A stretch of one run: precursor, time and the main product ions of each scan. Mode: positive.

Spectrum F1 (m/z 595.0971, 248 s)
mz_array <- c(123.0406, 139.0350, 140.0396, 151.0358, 153.0134, 154.0195, 163.0347, 165.0537, 273.0700, 274.0750, 443.0987)
intensity_array <- c(72, 65, 6, 16, 100, 6, 7, 6, 45, 6, 5)

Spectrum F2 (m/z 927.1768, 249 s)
mz_array <- c(123.0407, 124.0434, 139.0346, 140.0386, 149.0542, 151.0325, 153.0142, 165.0502, 177.0502, 178.0523, 181.0463, 189.0527, 205.0470, 289.0621, 299.0833, 300.0880, 315.0790, 316.0824, 317.0939, 333.0894, 469.1000, 485.0957)
intensity_array <- c(79, 10, 46, 6, 6, 6, 36, 26, 60, 4, 5, 8, 6, 5, 64, 11, 100, 17, 27, 17, 13, 13)

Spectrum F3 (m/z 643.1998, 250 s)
mz_array <- c(123.0405, 124.0443, 129.0986, 130.0465, 131.0462, 149.0559, 150.0591, 153.0141, 158.0773, 159.0803, 165.0504, 166.0537, 175.1034, 176.1064, 177.0502, 178.0537, 299.0847, 300.0883, 317.0947, 318.0980, 469.1028, 470.1064)
intensity_array <- c(91, 7, 8, 4, 2, 70, 7, 9, 35, 3, 100, 10, 92, 8, 44, 5, 23, 4, 61, 12, 23, 6)

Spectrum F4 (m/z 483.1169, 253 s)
mz_array <- c(123.0432, 139.0357, 140.0375, 141.0437, 145.0246, 147.0405, 151.0339, 153.0135, 162.0504, 163.0340, 165.0497, 174.0522, 177.0511, 186.0504, 192.0612, 202.0815, 271.0561, 289.0640, 312.0815, 319.0368, 333.0900, 344.0691)
intensity_array <- c(3, 100, 8, 4, 8, 18, 4, 14, 14, 22, 14, 4, 15, 9, 5, 4, 4, 11, 9, 4, 5, 9)

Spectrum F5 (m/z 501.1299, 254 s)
mz_array <- c(119.0459, 123.0481, 135.0383, 139.0368, 145.0250, 147.0406, 148.0442, 153.0117, 163.0042, 163.0353, 164.0372, 165.0530, 273.0734)
intensity_array <- c(15, 4, 5, 6, 4, 100, 9, 7, 3, 87, 7, 3, 4)

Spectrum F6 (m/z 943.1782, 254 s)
mz_array <- c(123.0402, 139.0353, 140.0402, 149.0554, 151.0356, 153.0145, 154.0157, 165.0521, 177.0508, 181.0451, 189.0496, 190.0533, 205.0432, 289.0675, 315.0797, 316.0842, 333.0889, 334.0957, 459.0861, 460.0911, 485.0938, 486.1005)
intensity_array <- c(3, 29, 3, 3, 4, 14, 2, 22, 26, 3, 5, 2, 7, 8, 100, 21, 15, 3, 6, 3, 14, 5)

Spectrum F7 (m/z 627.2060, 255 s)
mz_array <- c(107.0460, 129.0991, 139.0337, 147.0414, 153.0163, 158.0767, 163.0345, 165.0498, 166.0546, 175.1039, 176.1085, 177.0510, 178.0519, 283.0914, 289.0616, 301.0986, 302.1045, 453.1088, 542.0054, 623.0148, 624.0232, 625.0199)
intensity_array <- c(55, 8, 8, 11, 28, 25, 9, 100, 11, 97, 13, 73, 11, 20, 10, 54, 11, 28, 8, 7, 62, 10)

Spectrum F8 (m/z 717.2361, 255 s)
mz_array <- c(139.0361, 147.0379, 153.0141, 158.0746, 163.0369, 165.0510, 175.1040, 177.0522, 191.0662, 203.0663, 204.0700, 215.0630, 323.0830, 341.0415, 341.0951, 342.0989, 343.1010, 359.0654, 359.1048, 360.1100, 511.1134, 512.1127)
intensity_array <- c(17, 4, 15, 4, 4, 15, 12, 4, 11, 61, 8, 4, 5, 3, 100, 27, 5, 3, 29, 9, 29, 9)

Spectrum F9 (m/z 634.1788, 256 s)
mz_array <- c(123.0404, 124.0444, 131.0467, 139.0341, 147.0423, 149.0559, 150.0612, 153.0152, 165.0503, 166.0531, 177.0511, 178.0542, 193.0469, 203.0674, 299.0839, 300.0854, 317.0956, 318.0995, 341.0941, 359.1101, 469.1034, 470.1040)
intensity_array <- c(65, 8, 2, 6, 2, 46, 5, 9, 100, 9, 43, 5, 4, 7, 22, 3, 55, 12, 7, 3, 20, 4)

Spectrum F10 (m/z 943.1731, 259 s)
mz_array <- c(123.0394, 139.0353, 140.0395, 151.0371, 153.0152, 163.0367, 165.0505, 166.0538, 177.0502, 189.0505, 205.0456, 289.0661, 297.0703, 299.0891, 315.0793, 316.0848, 317.0879, 333.0909, 334.0922, 459.0900, 485.0974, 486.1069)
intensity_array <- c(4, 32, 3, 3, 15, 3, 17, 2, 27, 7, 4, 9, 3, 2, 100, 19, 4, 17, 4, 4, 14, 4)

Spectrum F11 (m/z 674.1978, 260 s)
mz_array <- c(123.0400, 139.0351, 140.0403, 149.0569, 151.0358, 153.0137, 163.0349, 165.0507, 166.0560, 177.0496, 193.0831, 203.0654, 221.1125, 222.1179, 233.1118, 299.0865, 301.0628, 317.0965, 318.1047, 319.0737, 320.0787, 371.1397)
intensity_array <- c(62, 100, 7, 24, 21, 17, 25, 57, 7, 25, 11, 7, 96, 13, 19, 16, 20, 34, 9, 10, 10, 7)

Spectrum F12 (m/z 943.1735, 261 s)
mz_array <- c(123.0415, 139.0350, 140.0432, 151.0325, 153.0146, 165.0497, 177.0495, 189.0500, 205.0432, 289.0642, 315.0793, 316.0826, 317.0899, 333.0893, 459.0897, 485.0979, 486.0966)
intensity_array <- c(4, 26, 2, 3, 15, 15, 28, 6, 5, 7, 100, 20, 5, 13, 6, 10, 4)

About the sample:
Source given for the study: food fermentation metagenome
Instrument: maXis
Method: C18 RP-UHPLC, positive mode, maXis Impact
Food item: Rose Peony
Extract: ethanol
Material: White tea
Data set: GFOP - Food - Plate6 chocolate tea egg
MassIVE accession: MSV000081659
